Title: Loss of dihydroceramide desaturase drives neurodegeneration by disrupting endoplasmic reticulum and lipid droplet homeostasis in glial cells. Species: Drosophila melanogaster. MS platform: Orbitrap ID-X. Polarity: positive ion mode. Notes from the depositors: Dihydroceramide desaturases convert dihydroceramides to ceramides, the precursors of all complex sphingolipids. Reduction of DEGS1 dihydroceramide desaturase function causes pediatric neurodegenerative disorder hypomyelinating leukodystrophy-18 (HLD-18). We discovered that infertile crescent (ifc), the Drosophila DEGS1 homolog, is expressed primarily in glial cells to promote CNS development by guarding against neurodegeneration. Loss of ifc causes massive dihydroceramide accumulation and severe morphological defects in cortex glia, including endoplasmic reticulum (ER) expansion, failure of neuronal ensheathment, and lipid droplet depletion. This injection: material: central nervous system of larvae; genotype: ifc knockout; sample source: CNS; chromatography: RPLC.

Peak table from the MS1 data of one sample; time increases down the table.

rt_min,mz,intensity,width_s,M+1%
15.37,708.577,1.2e5,6,41
15.37,884.493,9.3e4,9,-
15.37,947.469,4.4e4,8,-
15.38,681.549,1.2e5,5,-
15.39,732.592,3.1e5,2,-
15.39,974.463,1.2e5,12,52
15.39,864.499,6.0e4,10,-
15.39,861.993,5.5e4,6,-
15.39,954.487,4.8e4,11,-
15.39,1059.440,5.7e4,11,-
15.39,1238.842,4.5e4,6,99
15.39,760.463,4.1e4,8,-
15.39,1210.811,3.9e4,5,86
15.43,589.461,1.3e5,6,32
15.43,603.477,1.2e5,5,42
15.43,567.405,1.1e5,4,39
15.43,418.881,7.9e4,7,-
15.43,792.568,7.7e4,55,-
15.44,646.544,2.4e5,5,38
15.44,242.917,1.0e5,8,-
15.44,884.682,5.2e4,5,-
15.44,327.895,4.4e4,5,-
15.44,440.863,6.3e4,5,-
15.44,683.510,4.1e4,6,40
15.46,661.528,2.9e5,6,39
15.47,837.620,1.1e5,6,60
15.47,686.473,6.9e4,7,-
15.47,757.558,4.7e4,3,-
15.48,901.511,6.5e4,4,-
15.48,908.531,6.0e4,3,-
15.50,907.528,1.3e5,5,-
15.50,950.669,7.2e4,4,-
15.50,1061.510,5.4e4,4,56
15.51,935.536,7.9e4,9,-
15.51,1083.491,4.8e4,5,-
15.51,687.477,4.1e4,4,-
15.51,838.509,1.2e5,10,-
15.51,638.535,1.1e5,6,39
15.51,767.543,7.2e4,7,61
15.51,731.541,6.9e4,3,-
15.51,1422.052,6.1e4,3,64
15.51,869.035,5.5e4,7,-
15.51,877.017,5.1e4,7,116
15.51,722.505,4.7e4,5,-
15.51,849.632,4.7e4,8,-
15.51,537.379,4.4e4,4,-
15.51,1146.825,4.0e4,3,137
15.52,764.534,2.8e5,9,-
15.52,842.521,2.0e5,11,-
15.52,818.628,1.9e5,8,-
15.52,756.554,8.8e4,5,-
15.52,847.680,8.4e4,6,-
15.52,814.640,7.8e4,5,-
15.52,960.474,6.4e4,6,-
15.52,964.684,5.8e4,4,-
15.52,781.052,3.0e5,7,19
15.52,1490.114,2.4e5,4,113
15.52,769.559,2.1e5,5,43
15.52,626.215,1.9e5,5,50
15.52,785.513,1.6e5,9,-
15.52,849.542,1.5e5,9,-
15.52,1159.331,1.2e5,4,-
15.52,958.521,9.5e4,10,-
15.52,1160.835,8.7e4,5,-
15.52,807.495,6.8e4,10,-
15.52,890.515,6.0e4,6,94
15.52,812.038,5.3e4,4,-
15.52,1237.831,5.1e4,7,-
15.52,837.597,4.0e4,5,-
15.53,759.605,2.9e5,4,27
15.53,610.504,1.7e5,5,54
15.53,888.605,9.9e4,5,44
15.53,778.044,9.4e4,7,-
15.53,1149.343,6.9e4,4,91
15.53,1208.795,6.1e4,4,-
15.53,881.502,5.3e4,9,-
15.53,680.582,4.5e4,4,-
15.53,1161.811,4.3e4,5,-
15.54,807.585,1.8e5,9,-
15.54,765.537,8.0e4,9,-
15.54,938.491,5.3e4,8,-
15.54,866.026,5.0e4,5,-
15.54,927.499,4.8e4,12,-
15.54,973.484,4.6e4,6,-
15.54,729.526,4.5e4,8,-
15.54,820.031,4.5e4,7,-
15.54,732.591,4.4e4,2,-
15.54,843.525,1.2e5,9,-
15.54,1247.313,5.9e4,4,124
15.54,398.762,5.9e4,6,-
15.54,876.515,5.7e4,5,-
15.54,800.476,4.4e4,11,-
15.54,815.643,4.4e4,6,-
15.54,980.593,4.1e4,13,-
15.55,783.560,1.2e5,7,-
15.55,777.542,1.1e5,7,-
15.55,1258.806,6.1e4,7,-
15.56,878.261,2.0e5,4,57
15.56,770.061,1.8e5,4,-
15.56,1159.833,1.4e5,4,77
